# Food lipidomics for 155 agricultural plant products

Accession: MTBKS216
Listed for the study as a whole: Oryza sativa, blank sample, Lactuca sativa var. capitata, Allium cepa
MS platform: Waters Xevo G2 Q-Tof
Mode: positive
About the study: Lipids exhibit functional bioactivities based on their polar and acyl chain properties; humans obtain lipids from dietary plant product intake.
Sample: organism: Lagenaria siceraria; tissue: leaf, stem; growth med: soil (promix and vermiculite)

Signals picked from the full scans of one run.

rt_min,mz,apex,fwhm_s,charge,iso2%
8.93,882.7542,3.6e2,4,-,-
8.93,778.5325,3.4e2,2,-,-
8.93,920.8520,4.3e2,3,-,-
8.93,831.7834,4.1e2,2,-,-
8.93,395.3582,3.9e2,3,-,-
8.93,756.5402,3.4e2,6,-,-
8.93,301.2143,3.3e2,4,-,-
8.93,965.8102,7.9e2,2,-,-
8.93,879.8337,6.1e2,1,-,-
8.94,714.5052,6.0e2,2,1,-
8.94,979.8529,4.7e2,2,-,-
8.94,891.8361,4.3e2,5,-,-
8.94,698.6860,3.5e2,1,-,-
8.94,894.5260,7.5e2,3,-,-
8.94,839.7869,7.0e2,3,-,-
8.94,999.9721,5.4e2,3,-,-
8.94,992.8822,5.0e2,5,-,-
8.94,873.5687,5.0e2,2,-,-
8.94,890.8166,4.1e2,3,-,-
8.94,183.1414,3.6e2,4,-,-
8.94,850.8369,3.5e2,3,-,-
8.95,114.0915,7.8e2,2,-,-
8.95,410.3925,4.0e2,4,-,-
8.95,718.6547,3.9e2,2,-,-
8.95,450.3612,3.5e2,3,-,-
8.96,879.8165,9.8e2,5,-,-
8.96,155.1185,6.6e2,9,-,-
8.96,881.7512,5.3e2,2,-,-
8.96,972.8557,4.0e2,3,-,-
8.96,409.3849,1.2e3,3,-,-
8.96,905.8334,8.4e2,6,1,-
8.96,907.7798,5.4e2,2,-,-
8.96,1227.8372,3.7e2,2,-,-
8.96,1022.8662,3.4e2,2,-,-
8.97,946.8575,6.6e2,5,-,-
8.97,183.1537,4.2e2,2,-,-
8.97,167.0362,3.4e2,2,-,-
8.98,151.1213,7.3e2,4,-,-
8.98,894.5648,6.7e2,4,-,-
8.98,713.5009,4.3e2,5,-,-
8.98,839.7829,9.0e2,2,-,-
8.98,676.6097,7.6e2,5,-,-
8.98,734.6979,6.2e2,1,-,-
8.98,758.5689,5.3e2,2,-,-
8.98,129.0964,5.2e2,2,-,-
8.98,423.3996,5.1e2,6,-,-
8.98,716.5094,3.8e2,3,-,-
8.99,890.0711,6.3e2,1,-,-
8.99,718.6435,6.3e2,1,-,-
8.99,889.5459,5.4e2,4,2,-
8.99,946.8757,3.8e2,3,-,-
8.99,671.4482,3.8e2,1,-,-
8.99,715.4964,3.5e2,4,-,-
8.99,675.6087,1.2e3,5,-,-
8.99,694.6432,6.2e2,2,-,-
8.99,894.5447,5.9e2,13,-,-
8.99,734.6739,5.7e2,1,1,-
8.99,931.8415,4.6e2,3,-,-
8.99,947.8563,4.5e2,2,-,-
8.99,338.3422,3.4e2,5,-,-
9.00,943.8462,1.5e3,8,-,-
9.00,998.9733,6.9e2,5,-,-
9.00,780.5494,4.8e2,2,-,-
9.00,719.6539,4.7e2,5,-,-
9.00,810.7615,4.5e2,4,-,-
9.00,410.3848,3.4e2,6,-,-
9.00,993.8856,3.4e2,4,-,-
9.01,952.8240,1.3e3,4,-,-
9.01,671.4697,4.7e2,3,-,-
9.01,978.8256,3.9e2,3,-,-
9.01,932.8525,3.1e2,6,-,-
9.01,944.8556,1.5e3,7,1,-
9.01,142.1248,4.3e2,4,-,-
9.01,398.3874,3.2e2,3,-,-
9.02,838.7859,1.3e3,12,-,-
9.02,170.1294,1.3e3,15,-,-
9.02,718.6556,8.5e2,1,-,-
9.02,710.4774,6.9e2,3,-,-
9.02,892.5491,5.3e2,2,-,-
9.02,758.5780,3.9e2,2,-,-
9.02,691.5095,3.2e2,6,-,-
9.02,688.4997,1.2e3,2,-,-
9.02,864.7913,8.0e2,4,-,-
9.02,943.8279,7.9e2,4,-,-
9.02,714.5343,5.2e2,2,-,-
9.02,972.8921,3.5e2,3,-,-
9.02,953.8370,8.2e2,3,-,-
9.02,943.8629,8.0e2,6,-,-
9.02,832.7753,7.6e2,2,-,-
9.02,279.1597,5.3e2,3,-,-
9.02,395.3665,4.7e2,5,-,-
9.02,301.2111,4.2e2,2,-,-
9.02,1126.9137,3.3e2,2,-,-
9.03,881.8172,5.2e2,2,-,-
9.03,895.5471,3.8e2,1,-,-
9.03,718.6454,6.9e2,1,-,-
9.04,427.3772,5.9e2,6,-,-
9.04,129.1046,5.7e2,4,-,-
9.04,999.9710,5.5e2,2,-,-
9.04,889.5353,4.9e2,3,-,-
